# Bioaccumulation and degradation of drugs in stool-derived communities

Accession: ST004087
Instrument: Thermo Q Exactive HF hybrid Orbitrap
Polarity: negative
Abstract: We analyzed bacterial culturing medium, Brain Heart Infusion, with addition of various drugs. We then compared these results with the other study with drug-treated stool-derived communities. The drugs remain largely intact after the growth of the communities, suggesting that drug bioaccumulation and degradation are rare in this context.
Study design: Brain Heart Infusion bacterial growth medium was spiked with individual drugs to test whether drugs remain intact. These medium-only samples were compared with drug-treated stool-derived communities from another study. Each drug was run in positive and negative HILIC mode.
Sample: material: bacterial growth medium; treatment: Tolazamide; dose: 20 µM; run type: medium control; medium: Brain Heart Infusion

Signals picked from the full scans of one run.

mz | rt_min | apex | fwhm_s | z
549.181 | 3.06 | 5.0e5 | 2 | 1
324.037 | 3.06 | 3.4e5 | 3 | 2
388.184 | 3.06 | 2.8e5 | 2 | -
606.075 | 3.06 | 2.0e5 | 2 | -
338.067 | 3.06 | 1.5e5 | 2 | -
458.078 | 3.06 | 1.3e5 | 2 | 2
347.157 | 3.06 | 4.9e5 | 2 | 1
375.152 | 3.06 | 1.8e5 | 2 | -
98.955 | 3.07 | 1.3e6 | 1 | -
113.936 | 3.07 | 8.6e5 | 2 | -
115.920 | 3.07 | 5.7e5 | 10 | -
344.040 | 3.07 | 3.3e5 | 2 | -
195.859 | 3.07 | 2.2e5 | 2 | -
79.956 | 3.07 | 1.6e5 | 2 | -
96.941 | 3.08 | 1.2e6 | 2 | -
210.904 | 3.08 | 1.1e6 | 2 | -
98.963 | 3.08 | 3.8e5 | 2 | -
288.987 | 3.08 | 3.6e5 | 2 | -
97.959 | 3.08 | 3.6e5 | 2 | -
96.956 | 3.08 | 3.4e5 | 2 | -
96.955 | 3.08 | 1.8e5 | 3 | -
196.923 | 3.08 | 9.7e5 | 2 | -
158.978 | 3.08 | 9.7e5 | 4 | 1
191.066 | 3.08 | 6.2e5 | 2 | -
96.962 | 3.08 | 4.1e5 | 2 | -
96.963 | 3.08 | 3.3e5 | 2 | -
196.885 | 3.08 | 2.8e5 | 2 | -
216.909 | 3.08 | 2.5e5 | 3 | -
195.926 | 3.08 | 1.7e5 | 2 | -
96.965 | 3.08 | 1.7e5 | 2 | -
174.937 | 3.08 | 1.4e5 | 2 | -
96.976 | 3.09 | 1.0e6 | 2 | -
282.157 | 3.09 | 5.4e5 | 4 | 1
259.023 | 3.09 | 5.4e5 | 2 | 1
421.076 | 3.09 | 3.6e5 | 3 | -
356.990 | 3.09 | 2.7e5 | 2 | -
350.103 | 3.10 | 5.9e5 | 2 | 1
301.199 | 3.10 | 3.4e5 | 3 | 1
618.672 | 3.10 | 1.9e5 | 3 | 2
458.030 | 3.10 | 1.7e5 | 2 | -
273.193 | 3.11 | 4.3e5 | 3 | 1
111.008 | 3.11 | 1.0e6 | 3 | -
457.538 | 3.11 | 2.3e5 | 2 | -
116.071 | 3.12 | 1.0e6 | 5 | -
530.295 | 3.12 | 1.9e5 | 2 | 1
477.541 | 3.13 | 2.6e5 | 3 | 2
457.047 | 3.13 | 1.4e5 | 2 | -
146.938 | 3.14 | 8.4e5 | 3 | -
477.050 | 3.15 | 2.4e5 | 3 | 1
497.053 | 3.15 | 1.8e5 | 2 | 2
116.071 | 3.17 | 1.0e6 | 3 | -
96.959 | 3.17 | 8.1e5 | 4 | -
118.050 | 3.17 | 4.3e5 | 4 | 1
191.011 | 3.17 | 2.4e5 | 5 | -
128.035 | 3.18 | 1.3e6 | 4 | -
111.008 | 3.18 | 1.1e6 | 6 | -
61.987 | 3.18 | 3.5e5 | 2 | -
102.948 | 3.18 | 1.9e5 | 33 | -
194.946 | 3.18 | 1.4e5 | 39 | -
190.969 | 3.20 | 4.2e5 | 4 | 1
118.050 | 3.21 | 3.9e5 | 2 | -
146.938 | 3.21 | 1.0e6 | 7 | -
191.067 | 3.21 | 4.4e5 | 7 | -
190.973 | 3.22 | 3.4e5 | 2 | -
187.941 | 3.22 | 3.7e5 | 25 | -
116.071 | 3.23 | 1.0e6 | 2 | -
68.995 | 3.23 | 8.5e5 | 3 | -
89.024 | 3.23 | 7.2e5 | 5 | -
118.050 | 3.23 | 3.9e5 | 2 | -
128.035 | 3.23 | 1.2e6 | 2 | -
116.928 | 3.26 | 7.9e5 | 7 | -
235.926 | 3.26 | 1.8e5 | 19 | -
116.071 | 3.26 | 9.6e5 | 4 | -
174.956 | 3.26 | 1.4e6 | 14 | -
128.035 | 3.26 | 1.2e6 | 5 | -
68.995 | 3.26 | 8.5e5 | 2 | -
232.931 | 3.26 | 2.0e5 | 23 | 1
320.886 | 3.28 | 1.3e5 | 14 | -
116.928 | 3.29 | 7.8e5 | 4 | -
61.987 | 3.29 | 5.8e5 | 4 | -
87.008 | 3.29 | 2.4e5 | 1 | -
89.024 | 3.31 | 6.7e5 | 1 | -
191.066 | 3.31 | 2.0e5 | 4 | -
190.969 | 3.31 | 1.8e5 | 2 | -
87.008 | 3.31 | 2.2e5 | 2 | -
61.987 | 3.32 | 6.1e5 | 1 | -
118.050 | 3.32 | 4.0e5 | 5 | -
117.018 | 3.32 | 3.6e5 | 20 | -
146.938 | 3.32 | 8.9e5 | 1 | -
116.071 | 3.34 | 9.9e5 | 3 | -
146.938 | 3.34 | 9.3e5 | 3 | -
89.024 | 3.34 | 7.4e5 | 3 | -
180.973 | 3.34 | 4.5e5 | 14 | -
154.974 | 3.35 | 1.5e5 | 12 | -
230.956 | 3.35 | 1.5e5 | 11 | -
118.050 | 3.36 | 3.3e5 | 3 | -
116.071 | 3.36 | 9.2e5 | 1 | -
128.035 | 3.38 | 1.1e6 | 3 | -
289.937 | 3.38 | 3.7e5 | 23 | -
190.974 | 3.39 | 1.4e5 | 4 | -
89.024 | 3.40 | 7.5e5 | 4 | -
128.035 | 3.40 | 1.2e6 | 5 | -
129.055 | 3.40 | 3.1e5 | 55 | -
68.995 | 3.41 | 1.1e6 | 10 | -
191.023 | 3.41 | 1.7e5 | 2 | -
116.928 | 3.42 | 1.3e6 | 6 | -
100.933 | 3.43 | 2.7e5 | 4 | -
116.071 | 3.44 | 9.9e5 | 9 | -
115.920 | 3.45 | 3.7e5 | 4 | -
115.920 | 3.47 | 4.7e5 | 1 | -
89.024 | 3.47 | 7.3e5 | 4 | -
190.969 | 3.48 | 1.5e5 | 1 | -
68.995 | 3.49 | 1.0e6 | 2 | -
191.066 | 3.50 | 1.5e5 | 4 | -
113.006 | 3.51 | 1.9e5 | 6 | -
118.050 | 3.52 | 3.3e5 | 8 | -
273.942 | 3.53 | 1.4e5 | 15 | -
100.933 | 3.54 | 8.9e5 | 5 | -
111.008 | 3.54 | 3.1e5 | 16 | -
128.035 | 3.54 | 1.1e6 | 5 | -
255.822 | 3.56 | 1.3e5 | 14 | -
116.071 | 3.56 | 9.6e5 | 3 | -
96.969 | 3.57 | 1.4e6 | 5 | -
117.928 | 3.57 | 2.9e5 | 8 | -
173.926 | 3.58 | 4.2e5 | 20 | -
196.894 | 3.58 | 3.8e5 | 39 | -
144.923 | 3.58 | 6.0e5 | 19 | -
118.050 | 3.58 | 3.3e5 | 6 | -
115.920 | 3.59 | 1.2e6 | 7 | -
100.933 | 3.59 | 1.0e6 | 14 | -
68.995 | 3.59 | 9.8e5 | 5 | -
61.987 | 3.59 | 9.3e5 | 11 | -
117.018 | 3.59 | 3.3e5 | 17 | -
112.964 | 3.59 | 1.7e5 | 2 | -
114.933 | 3.59 | 1.5e5 | 20 | -
116.071 | 3.59 | 1.0e6 | 2 | -
117.928 | 3.59 | 3.0e5 | 12 | -
299.919 | 3.59 | 2.2e5 | 25 | -
68.995 | 3.62 | 8.3e5 | 1 | -
112.962 | 3.63 | 1.9e5 | 4 | -
128.035 | 3.64 | 1.1e6 | 1 | -
258.916 | 3.64 | 1.9e5 | 34 | -
116.071 | 3.65 | 1.0e6 | 5 | -
96.969 | 3.66 | 1.3e6 | 3 | -
310.979 | 3.66 | 1.4e5 | 28 | -
128.035 | 3.67 | 1.1e6 | 3 | -
68.995 | 3.68 | 9.1e5 | 5 | -
146.965 | 3.68 | 6.5e5 | 18 | -
180.899 | 3.69 | 1.3e5 | 30 | -
128.035 | 3.70 | 1.1e6 | 3 | -
118.050 | 3.70 | 3.4e5 | 5 | -
116.071 | 3.71 | 1.1e6 | 2 | -
164.956 | 3.72 | 3.4e5 | 27 | -
68.995 | 3.73 | 8.7e5 | 5 | -
181.947 | 3.74 | 1.4e5 | 16 | -
116.071 | 3.74 | 1.0e6 | 3 | -
61.987 | 3.74 | 9.8e5 | 1 | -
248.960 | 3.74 | 1.8e5 | 18 | -
197.963 | 3.75 | 5.0e5 | 18 | -
113.007 | 3.75 | 1.7e5 | 4 | -
232.944 | 3.76 | 1.3e5 | 20 | -
115.920 | 3.78 | 7.0e5 | 2 | -
115.920 | 3.79 | 7.3e5 | 1 | -
117.928 | 3.79 | 2.5e5 | 1 | -
129.975 | 3.79 | 1.5e5 | 16 | -
